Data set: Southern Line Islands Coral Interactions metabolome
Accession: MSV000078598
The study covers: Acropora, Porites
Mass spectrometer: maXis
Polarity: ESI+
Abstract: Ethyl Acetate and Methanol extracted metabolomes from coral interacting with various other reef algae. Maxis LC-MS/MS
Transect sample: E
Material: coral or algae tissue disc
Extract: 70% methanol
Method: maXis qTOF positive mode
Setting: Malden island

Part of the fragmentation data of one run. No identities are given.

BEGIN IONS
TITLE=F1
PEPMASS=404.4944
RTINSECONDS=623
122.1218 71
125.0826 75
137.1265 71
150.0650 100
152.1079 95
240.2147 77
247.0526 77
249.2286 73
277.2066 79
285.3415 73
291.2558 71
293.2838 77
299.2553 82
322.1797 93
332.2246 73
345.2619 86
345.8687 77
346.2797 82
347.2619 84
347.3187 88
402.2840 73
402.3647 82
END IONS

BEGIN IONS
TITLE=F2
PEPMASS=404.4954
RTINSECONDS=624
122.1310 89
133.0234 83
150.1708 98
150.8350 87
151.1530 100
193.1776 75
205.2453 79
237.1704 83
283.3282 77
319.2372 94
333.3014 85
335.2520 92
345.2272 87
345.2901 98
345.3319 77
346.3302 79
347.3417 79
349.2925 87
352.6784 96
360.3641 79
388.3223 100
389.3349 83
END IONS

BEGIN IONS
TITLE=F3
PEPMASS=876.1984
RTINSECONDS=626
115.1102 7
116.0797 5
168.9684 6
175.1982 4
217.2310 5
227.0201 12
263.2748 4
279.1718 5
309.2092 5
363.0251 5
375.3512 5
431.0280 5
480.6960 9
492.6906 5
494.7065 100
495.7128 47
496.4242 5
496.7161 6
537.3436 5
734.5784 5
872.8578 5
873.8258 7
END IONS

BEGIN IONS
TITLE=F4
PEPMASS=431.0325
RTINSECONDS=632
123.0771 26
152.1158 29
159.0085 100
179.1207 23
187.1282 25
226.0629 22
227.0108 49
229.1469 22
251.1653 25
263.1987 23
279.2032 55
291.3118 27
300.3255 29
306.2705 27
317.2636 26
319.2024 23
345.3761 22
385.3318 25
387.3503 24
392.3623 29
429.4160 32
429.4632 22
END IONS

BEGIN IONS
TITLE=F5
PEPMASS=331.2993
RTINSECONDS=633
141.1816 5
190.1792 21
198.1809 14
204.1687 19
205.1740 14
222.2484 19
231.2518 20
234.1120 5
252.2548 12
262.1954 16
270.7700 5
271.2452 6
271.2845 13
298.0257 18
301.2656 18
329.2885 17
329.7984 6
331.3033 100
END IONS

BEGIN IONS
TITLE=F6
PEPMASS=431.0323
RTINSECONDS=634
99.1039 25
145.1028 27
158.9775 21
159.0047 100
160.0115 25
176.0556 21
181.1307 23
227.0117 23
229.1024 25
256.9366 24
287.2359 20
293.2174 21
296.2381 22
314.2852 21
319.3159 43
321.8748 20
343.3477 40
371.3824 30
415.3576 24
429.3569 31
429.3898 28
429.4405 31
END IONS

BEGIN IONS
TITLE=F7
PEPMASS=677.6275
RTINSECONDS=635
95.1058 57
111.0691 56
125.1292 64
133.0181 73
223.1692 75
283.1499 56
310.9886 53
393.3987 53
406.3459 53
415.3020 56
461.4998 53
465.6825 59
471.3781 56
495.6836 76
503.4927 76
572.5146 65
595.6320 56
606.4993 64
660.4871 53
674.6334 55
675.6506 56
675.7109 100
END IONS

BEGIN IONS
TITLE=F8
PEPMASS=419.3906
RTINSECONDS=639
96.9815 54
142.0568 46
167.1436 54
171.1031 51
193.1306 73
223.1569 53
233.1807 47
263.2142 58
283.2670 55
293.2042 67
305.2413 49
329.2741 56
357.2847 58
359.3381 89
361.2439 81
362.2569 48
365.2901 90
401.4062 53
417.2782 53
417.3196 50
417.3766 69
417.3945 100
END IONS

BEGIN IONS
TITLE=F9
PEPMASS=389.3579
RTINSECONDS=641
123.1163 70
124.0833 65
125.0497 66
167.1069 72
179.0339 62
189.0305 56
195.1518 58
203.1526 100
221.1391 66
233.1434 58
251.1986 54
263.2391 66
271.1942 63
287.2370 63
289.2376 56
290.2201 61
315.2681 58
319.3134 56
329.2923 55
334.3575 72
345.3359 54
373.3269 70
END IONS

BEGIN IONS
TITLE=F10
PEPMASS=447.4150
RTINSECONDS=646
121.1325 9
179.0308 9
179.0720 8
191.2257 8
227.1523 9
235.1851 16
247.2578 9
259.0939 13
263.2307 9
275.2344 8
279.1913 10
282.0923 8
287.2214 9
293.2119 8
315.3496 8
333.2547 13
417.3593 8
445.3590 18
445.3937 43
445.4449 43
445.4807 19
447.4139 100
END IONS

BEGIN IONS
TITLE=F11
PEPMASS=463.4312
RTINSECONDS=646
123.0728 17
125.0512 9
153.1729 10
177.1382 10
183.1409 10
192.1572 10
248.2355 9
251.1985 10
255.2210 11
340.2618 11
349.4023 10
351.3210 10
373.3468 10
375.4325 10
393.3097 16
401.4087 10
403.3991 11
460.5410 10
461.3292 25
461.3964 36
461.4764 19
463.4276 100
END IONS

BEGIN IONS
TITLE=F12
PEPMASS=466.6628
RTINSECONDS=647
95.1059 4
123.0767 4
151.1851 5
157.1658 4
191.1280 5
204.9749 4
222.1848 5
235.1869 4
237.1739 4
251.1971 4
277.2585 4
278.2230 4
285.9722 4
293.2199 4
296.3169 4
376.2589 4
429.4938 4
435.3548 4
464.3937 6
464.4374 5
464.5322 4
466.6628 100
END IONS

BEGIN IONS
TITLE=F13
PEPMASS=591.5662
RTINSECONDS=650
95.1138 25
121.1369 38
124.0807 27
165.1349 26
214.1987 26
225.1846 28
229.2259 26
265.2482 45
287.2463 26
424.3740 35
449.4512 27
454.3808 28
490.4247 28
501.5298 29
501.6047 37
525.4430 27
529.5458 40
538.7518 40
588.6619 50
589.6104 100
589.6948 36
591.5609 85
END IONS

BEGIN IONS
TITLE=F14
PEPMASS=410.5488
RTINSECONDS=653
121.1324 48
143.0785 45
158.1980 100
159.1235 60
171.0469 49
197.1295 48
238.1869 70
243.0963 52
249.1794 48
263.2316 54
273.1701 48
277.2581 51
295.1980 49
323.3126 44
334.2661 48
337.2788 61
341.2567 49
343.3005 45
357.1983 60
364.9594 44
372.2738 57
393.3091 54
END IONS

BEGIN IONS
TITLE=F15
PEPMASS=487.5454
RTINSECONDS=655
101.0887 18
121.1369 19
135.1535 18
139.1113 23
159.1611 24
165.1272 19
219.2327 21
255.1882 20
270.3383 18
271.2653 18
277.2232 18
329.3352 21
350.2764 19
361.2992 19
406.4477 18
430.4726 19
431.4048 26
485.3839 21
485.4553 26
485.4837 22
485.5298 44
487.5414 100
END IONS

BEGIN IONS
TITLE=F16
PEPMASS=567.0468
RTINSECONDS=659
139.1115 7
158.9356 7
159.0096 52
191.2308 8
215.1949 7
227.0157 100
245.0692 7
251.1642 6
293.2197 7
295.1007 7
355.3263 6
363.3707 8
392.3536 9
409.8732 7
433.3679 7
465.6595 13
501.4934 6
509.5849 6
520.7435 9
564.0320 7
564.5449 24
565.5459 19
END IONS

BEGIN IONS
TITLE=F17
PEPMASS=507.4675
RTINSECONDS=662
111.1507 9
151.1909 10
184.1416 9
193.1381 16
193.1935 9
233.2535 9
248.2837 11
337.3116 10
349.3717 8
385.4463 8
389.4097 8
394.3580 10
414.4044 8
444.5329 8
452.4408 8
492.6923 14
504.5547 10
504.6645 17
505.4843 100
505.5534 15
505.5648 14
505.6695 15
END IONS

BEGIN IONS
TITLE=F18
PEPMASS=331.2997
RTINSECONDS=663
104.0917 12
123.1512 9
150.1292 11
171.0906 9
172.1597 12
177.0782 7
179.1156 7
184.1507 11
184.1723 11
189.0667 10
197.1877 10
207.9348 11
246.2594 8
259.3030 10
261.2137 8
264.1946 5
265.1758 8
267.7687 10
273.8712 7
297.2398 7
329.2851 10
331.3045 100
END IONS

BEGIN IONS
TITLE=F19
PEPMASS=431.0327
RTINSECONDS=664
90.9971 11
159.0057 100
161.0066 12
173.1091 12
203.1604 11
209.1303 14
215.1896 14
221.1785 12
227.0123 36
270.3408 13
274.1867 13
277.2207 12
303.2422 12
304.1695 12
307.2334 12
312.1781 12
345.3692 18
372.2918 13
375.3220 14
387.3885 11
429.3524 12
429.4427 34
END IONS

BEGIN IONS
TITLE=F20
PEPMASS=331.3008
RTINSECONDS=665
105.0999 7
112.1165 7
113.0881 7
135.1554 7
137.1668 6
158.1552 9
195.1218 7
202.0215 11
219.1554 8
232.2305 10
236.1110 8
261.2066 8
269.2096 8
271.2016 8
273.2087 7
275.2391 7
277.2538 7
278.2656 6
304.2876 7
309.7842 10
316.2852 7
331.2970 100
END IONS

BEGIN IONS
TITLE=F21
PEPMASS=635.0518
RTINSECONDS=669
159.0077 35
159.0316 6
177.0176 6
227.0123 100
237.2046 7
265.3183 6
290.1613 6
293.2651 6
295.0252 9
299.0434 6
325.2473 7
351.2377 6
363.0247 15
363.1057 6
364.0356 9
431.0348 7
563.5251 6
632.5635 7
632.6069 6
632.6438 6
632.7064 11
633.2890 6
END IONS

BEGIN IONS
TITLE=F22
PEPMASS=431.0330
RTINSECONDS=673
123.1092 7
159.0026 57
160.0070 6
209.1230 7
209.2123 7
227.0073 100
227.0557 7
228.0105 8
235.1802 8
249.1796 8
251.1440 7
261.2120 6
299.7704 7
300.9433 7
303.1884 7
331.2806 7
364.3044 10
373.6717 8
429.3711 22
429.4017 18
429.4363 10
429.4657 16
END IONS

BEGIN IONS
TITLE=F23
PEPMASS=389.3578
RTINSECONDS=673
101.0822 38
102.0410 40
124.1472 34
163.1622 43
176.1275 40
179.0346 60
237.1807 35
249.1700 38
251.2261 35
259.0534 35
261.2075 35
263.1154 34
277.1942 35
300.2324 35
331.2444 35
332.2885 35
336.2588 44
341.2864 39
371.8885 36
373.3485 36
387.2818 35
387.3353 100
END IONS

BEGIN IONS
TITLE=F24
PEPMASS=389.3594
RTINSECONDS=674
135.0823 6
179.0372 9
181.1364 7
205.2496 6
231.2019 8
233.1749 5
237.1771 7
251.2079 5
275.2361 6
288.8893 7
289.2311 6
289.2548 6
291.2419 7
305.2140 6
315.2793 6
327.2735 5
331.2392 8
331.2823 6
342.2773 5
387.2694 7
387.3313 9
389.3599 100
END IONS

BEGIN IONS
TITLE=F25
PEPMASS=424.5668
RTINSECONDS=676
109.1301 57
123.1129 56
126.1639 57
153.0912 53
155.0133 63
155.0703 58
171.1676 60
173.1001 56
181.1742 54
193.2125 58
200.2577 85
211.1172 57
240.2662 57
251.1815 63
251.2461 54
265.1806 56
271.2242 63
311.2319 54
321.2560 100
322.2772 57
354.3768 58
422.3662 54
END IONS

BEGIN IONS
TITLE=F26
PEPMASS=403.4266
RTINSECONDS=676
118.1224 31
123.1173 46
135.0362 32
135.1496 33
175.0961 32
193.1350 34
203.1224 32
233.1889 33
234.1809 33
259.1959 36
263.2001 33
263.2685 31
265.2163 33
289.2112 37
331.3049 85
335.2803 41
337.1892 34
343.2507 36
350.3118 34
386.3669 49
401.4106 50
403.4322 100
END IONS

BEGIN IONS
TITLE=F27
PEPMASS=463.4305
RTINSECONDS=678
161.1409 13
177.1370 10
202.1780 10
205.1464 12
209.1514 10
219.1983 11
235.1649 11
247.2231 11
249.2187 14
256.1945 11
328.9573 12
363.2898 10
402.4347 10
403.2857 11
407.2848 11
445.3776 10
461.3979 23
461.4246 33
461.4607 26
461.4897 13
461.8216 14
463.4358 100
END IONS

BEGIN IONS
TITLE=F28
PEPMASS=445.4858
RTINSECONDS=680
123.0821 41
151.1917 36
153.1068 43
169.0941 35
179.0379 36
179.1198 34
207.1550 35
223.1966 42
243.1306 37
251.1631 37
315.2369 42
331.3662 36
332.3017 36
349.3102 45
359.3646 53
385.3851 45
389.2953 38
399.3561 40
441.7402 45
443.4173 58
443.4485 52
443.4812 100
END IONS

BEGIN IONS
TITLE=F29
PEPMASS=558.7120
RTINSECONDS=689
150.1705 5
159.0115 10
193.1352 10
201.0100 7
216.9850 9
227.0140 13
268.1987 5
277.2178 7
291.2339 6
305.2556 7
319.3190 5
321.2614 5
389.4465 5
471.4340 5
473.4606 5
501.5299 11
543.5084 5
555.5870 5
555.6874 6
556.5131 7
556.6002 6
558.7179 100
END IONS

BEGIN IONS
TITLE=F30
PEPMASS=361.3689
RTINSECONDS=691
91.0025 27
113.0350 31
137.1319 31
159.0125 100
165.1731 33
173.0361 28
190.1909 33
193.1395 27
222.1840 33
227.0186 89
229.2292 30
245.1492 36
276.3314 27
287.2099 27
292.2785 27
293.2424 28
305.2166 33
305.2307 27
321.3017 29
359.3081 36
359.3561 29
361.3723 28
END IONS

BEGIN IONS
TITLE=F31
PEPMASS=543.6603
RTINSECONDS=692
135.1204 31
136.1630 40
167.1229 32
203.0479 34
203.0989 31
215.1061 36
217.1809 31
245.1467 40
265.2216 53
307.2909 31
319.2831 45
333.2831 32
333.3885 34
337.2485 31
426.5090 35
432.0518 35
497.4464 31
501.4677 32
507.9114 31
540.4969 34
541.5494 100
541.6561 78
END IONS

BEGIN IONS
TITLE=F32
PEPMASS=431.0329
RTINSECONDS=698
159.0112 52
160.0211 8
163.1154 7
209.1894 10
227.0194 100
228.0292 8
279.2390 7
289.2255 9
295.0226 9
303.2920 8
307.7592 7
316.3279 9
333.3077 7
363.2807 8
364.3627 8
365.2714 9
365.3018 8
373.3366 8
428.3247 8
429.3734 14
429.4207 11
429.4783 10
END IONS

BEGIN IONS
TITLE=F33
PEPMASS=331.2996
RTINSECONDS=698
107.1194 89
121.1364 84
123.1161 82
135.0791 51
156.1221 85
169.1830 69
171.1668 55
237.1816 58
252.8422 58
263.2366 100
273.1622 96
273.2247 87
273.2675 76
275.2420 69
276.2766 55
289.2390 51
329.2480 62
329.2878 51
END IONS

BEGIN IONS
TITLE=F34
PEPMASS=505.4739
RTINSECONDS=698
123.0751 27
123.1183 29
153.0928 28
177.1029 33
193.1373 26
207.1593 34
218.9862 26
233.1069 27
289.2362 26
291.3179 33
349.4013 26
371.2851 26
417.3851 25
443.3504 28
443.4510 25
449.4611 25
457.4041 33
457.4366 27
468.3585 36
489.5060 28
503.4408 100
503.5228 61
END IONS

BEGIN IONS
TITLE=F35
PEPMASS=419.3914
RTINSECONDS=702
125.0950 62
141.0910 45
149.0701 60
177.1594 51
179.1562 47
194.1408 46
195.1628 53
205.2133 47
210.2106 50
227.0152 46
237.2191 47
247.1684 45
247.2436 46
251.2123 48
269.8898 47
329.3695 47
331.2994 60
358.3769 48
361.3531 53
374.2816 47
417.4193 100
417.4901 84
END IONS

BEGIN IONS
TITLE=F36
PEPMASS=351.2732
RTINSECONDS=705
110.1435 25
123.1223 37
123.1510 34
135.8941 30
139.1141 31
165.0957 36
165.1366 34
185.1712 40
193.1305 31
207.1546 35
216.9803 63
221.1400 34
221.1785 37
235.1975 25
239.1672 35
254.2251 30
263.1923 28
293.2276 31
293.2617 29
331.2341 28
349.2812 100
349.3063 32
END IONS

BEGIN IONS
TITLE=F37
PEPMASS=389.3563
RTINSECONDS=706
137.0904 42
145.8154 53
149.0662 61
161.0984 55
176.1508 51
184.1248 46
215.1883 47
225.2484 50
233.1402 43
234.2021 48
243.2028 49
251.1671 48
261.2217 45
284.2367 54
293.2196 78
301.2461 41
329.2833 43
331.2439 43
332.2808 67
345.3381 42
387.3140 75
387.3419 100
END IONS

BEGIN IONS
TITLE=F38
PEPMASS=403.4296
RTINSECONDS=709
104.9677 55
108.1110 50
119.0454 61
123.0794 51
137.0581 51
148.9693 61
163.1974 50
170.1041 45
195.1598 74
203.1000 46
223.1655 85
226.2867 51
264.2508 49
282.2408 46
287.1964 46
313.2449 51
342.3456 46
343.2927 48
343.3577 58
345.3171 51
401.4171 83
403.4337 100
END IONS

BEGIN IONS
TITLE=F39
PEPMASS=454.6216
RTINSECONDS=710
123.0754 71
125.1331 71
137.1354 90
166.1042 71
179.1172 78
182.9819 73
183.1084 81
197.2089 80
211.2619 71
215.1874 76
221.9122 78
235.2117 81
265.2521 78
300.2380 75
319.2329 71
319.2721 73
320.2473 76
329.2649 81
385.2856 100
385.3739 71
410.3922 75
452.4391 76
END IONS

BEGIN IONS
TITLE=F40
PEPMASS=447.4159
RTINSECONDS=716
123.1145 22
165.0911 23
180.1455 24
181.0308 33
219.1198 30
258.2133 28
259.0907 45
261.2189 22
293.2494 25
309.2545 25
319.2754 33
347.3097 25
389.3451 38
389.3766 32
393.3628 23
405.2978 23
427.3839 38
444.4642 34
445.3654 35
445.3966 62
445.4444 100
445.4825 98
END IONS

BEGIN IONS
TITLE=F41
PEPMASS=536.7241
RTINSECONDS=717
141.1328 52
155.1436 55
195.1802 58
197.1736 70
345.2646 49
359.3169 49
375.3306 78
404.3871 52
415.3776 51
419.3504 53
447.4876 57
448.4270 56
495.3895 100
496.4133 53
506.4354 54
516.4678 57
520.7145 65
533.6817 52
534.4307 82
534.5210 65
534.5777 79
534.7213 79
END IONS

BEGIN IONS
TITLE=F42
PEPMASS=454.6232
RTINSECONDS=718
121.1310 91
122.0001 79
125.0885 89
137.1273 89
154.0107 100
159.1060 88
167.1412 86
175.0845 91
205.1257 82
206.2533 96
215.1895 91
223.1750 82
226.2482 79
233.2717 84
235.1940 84
253.0513 100
280.2271 84
287.2982 82
319.1822 79
319.3102 82
367.3516 80
431.3726 79
END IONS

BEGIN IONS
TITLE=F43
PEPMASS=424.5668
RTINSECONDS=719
131.0441 44
139.0159 43
172.2105 100
186.2322 49
200.2510 50
204.1837 51
217.1010 44
251.1810 42
259.1838 50
273.2353 40
307.2663 50
309.2093 46
315.9588 53
321.2454 42
329.2827 48
336.3343 41
352.2662 50
355.2386 56
359.3260 42
363.3350 45
365.3600 42
405.3015 50
END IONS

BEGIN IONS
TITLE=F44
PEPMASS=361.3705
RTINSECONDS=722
119.1257 58
147.1310 43
159.0093 100
176.1670 44
218.1803 40
219.2046 57
223.1922 53
227.0178 60
227.1048 39
233.1862 46
245.7743 47
271.2314 46
273.2446 51
275.2389 46
283.1678 41
296.7448 40
299.2222 43
299.2635 51
303.2503 40
304.2518 48
317.2667 39
359.3338 79
END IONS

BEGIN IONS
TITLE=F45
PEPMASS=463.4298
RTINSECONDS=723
121.1363 37
127.0774 43
137.0955 38
139.1142 43
155.1646 46
193.1476 43
235.1969 40
257.2433 75
279.2754 73
294.2660 42
336.2907 41
361.3947 72
373.4526 46
402.4338 42
403.3540 42
443.4860 61
460.5018 43
461.3579 87
461.3956 42
461.4294 100
461.4661 47
461.5019 95
END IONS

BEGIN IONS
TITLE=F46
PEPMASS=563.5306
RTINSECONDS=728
159.0108 23
206.9233 8
223.1582 7
227.0157 100
228.0203 9
240.9475 9
278.2637 7
279.7133 7
286.2930 8
293.2218 8
295.0242 7
333.3053 7
366.2205 7
372.4288 7
429.3477 7
501.4868 9
504.4017 7
504.4330 7
510.7202 8
561.5165 10
561.5944 11
563.5376 59
END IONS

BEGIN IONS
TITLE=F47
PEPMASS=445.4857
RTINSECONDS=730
107.9995 64
151.0809 45
159.0087 75
167.1063 47
179.0455 51
243.1326 53
253.2071 44
289.2262 51
318.2147 44
319.3147 52
320.3202 45
324.1863 47
347.3658 44
353.2707 44
360.3316 50
375.3183 46
375.3649 48
387.3207 60
389.4075 77
399.3522 55
443.4280 72
443.4632 100
END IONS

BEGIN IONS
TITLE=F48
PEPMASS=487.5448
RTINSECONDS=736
159.0100 53
163.1089 50
210.0987 49
216.9834 53
219.0200 56
222.1893 48
277.0258 62
289.2941 50
293.2585 54
359.3647 49
371.3453 48
389.3719 59
399.4042 54
403.4312 73
419.3216 58
420.4514 48
425.4825 56
430.3741 49
485.4225 82
485.4630 70
485.4920 100
485.5298 82
END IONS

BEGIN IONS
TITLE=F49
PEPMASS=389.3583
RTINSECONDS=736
113.0983 7
137.1339 8
138.0679 7
146.0430 7
197.1347 6
206.1392 6
219.2066 7
229.2227 8
235.1624 7
245.2298 10
264.2045 7
272.7722 6
301.2259 7
303.3139 11
330.2899 6
331.2471 7
331.2852 11
333.2986 7
341.2829 10
351.3021 7
374.3359 7
389.3622 100
END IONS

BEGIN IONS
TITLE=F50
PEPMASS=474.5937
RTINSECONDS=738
133.0295 45
149.1817 46
172.1689 100
179.1211 51
227.0199 66
251.1822 48
260.1772 46
265.2229 47
271.9165 49
287.2214 46
303.2481 53
307.2461 55
335.2892 71
340.1543 48
373.3504 46
385.6968 55
387.4461 72
406.3606 67
407.3764 49
415.4268 77
438.8905 54
459.3354 60
END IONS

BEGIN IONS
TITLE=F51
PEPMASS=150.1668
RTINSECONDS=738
55.9829 23
106.0961 39
107.1058 32
120.1210 47
121.1158 25
132.1196 18
133.1177 29
134.1391 100
135.1456 79
136.1399 32
146.1245 16
150.1704 17
END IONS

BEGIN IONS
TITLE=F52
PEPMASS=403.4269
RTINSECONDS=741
123.1133 43
138.1294 49
144.1353 44
153.1300 41
207.1531 46
229.1666 43
237.2151 44
239.1904 65
249.1460 41
262.0973 47
289.1969 51
307.2837 44
313.2878 67
333.2610 46
344.3620 50
345.3390 41
346.3224 50
347.3493 43
401.2881 46
401.3447 50
401.4165 100
403.4298 70
END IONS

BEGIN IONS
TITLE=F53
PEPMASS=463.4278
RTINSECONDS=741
199.1502 13
207.1674 13
228.8744 13
233.1492 13
263.1909 12
317.2742 13
319.2745 20
347.2851 19
350.2489 13
360.9990 13
362.7086 14
392.3690 13
401.3797 19
401.4154 21
405.2477 13
427.3676 12
443.4754 15
451.4064 15
461.4148 29
461.4581 31
461.4983 41
463.4320 100
END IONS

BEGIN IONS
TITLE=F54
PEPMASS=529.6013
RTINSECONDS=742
123.0774 40
150.1771 44
152.1201 40
189.1426 40
227.0131 45
235.1975 40
253.2991 44
279.1999 46
279.2415 82
305.2266 47
333.2990 46
373.4539 44
387.3600 43
429.4668 40
441.5126 62
461.4958 63
462.3771 41
526.5178 50
526.7668 100
527.4952 60
527.7809 46
527.9977 47
END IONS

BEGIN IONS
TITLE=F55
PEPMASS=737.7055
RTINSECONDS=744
104.1441 32
159.0117 53
225.2429 32
227.0162 68
327.0982 32
339.0638 28
363.0262 65
372.9220 28
397.4042 31
425.3740 29
431.0277 28
461.4503 27
463.5521 27
497.4189 34
499.0430 31
522.7407 44
525.3723 30
585.5425 28
634.1969 35
671.6936 28
735.6968 33
737.7023 100
END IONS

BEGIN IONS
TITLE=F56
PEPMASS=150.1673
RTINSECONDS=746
49.9800 20
106.0963 24
119.0901 26
120.0885 15
121.1138 21
132.1189 23
133.1116 55
133.1325 8
134.1244 30
135.1382 100
136.1349 15
END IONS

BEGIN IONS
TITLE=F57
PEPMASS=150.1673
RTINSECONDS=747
103.0882 24
104.0930 22
105.9821 11
106.0968 19
107.0922 15
107.1006 12
118.1052 14
119.0973 15
119.1052 15
120.1167 19
121.1226 24
133.1156 34
134.1342 80
135.0064 16
135.1424 100
136.1363 9
END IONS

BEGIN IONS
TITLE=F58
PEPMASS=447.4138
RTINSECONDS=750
107.9957 34
137.1753 21
167.1531 22
189.0390 27
193.1360 28
233.1826 21
247.1787 20
263.2422 36
273.9505 20
293.2250 21
305.2238 23
327.3236 23
333.3713 21
360.3705 21
387.3288 36
389.3418 24
391.3648 27
429.4225 28
445.3686 30
445.4047 54
445.4492 58
445.4936 100
END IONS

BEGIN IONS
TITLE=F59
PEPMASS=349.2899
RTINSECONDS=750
115.1047 33
153.1312 29
163.1143 28
177.1812 44
180.1183 24
193.1443 29
198.1754 36
205.1484 31
206.1075 43
211.1474 31
221.1462 31
233.0810 29
249.2233 40
264.2369 31
267.1830 27
277.2682 29
280.2159 34
291.2413 27
291.3058 24
319.3386 25
347.3148 33
349.2848 100
END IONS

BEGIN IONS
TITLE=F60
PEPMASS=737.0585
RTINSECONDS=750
157.1450 43
159.0059 74
227.0177 89
242.9968 42
248.2375 46
258.1378 39
273.2690 47
337.0423 39
353.1333 39
363.0270 100
379.0576 39
380.0271 44
391.3323 49
409.3643 46
431.0526 54
522.7372 66
536.4576 50
671.6003 40
733.7128 49
733.7968 40
734.7166 44
734.8215 47
END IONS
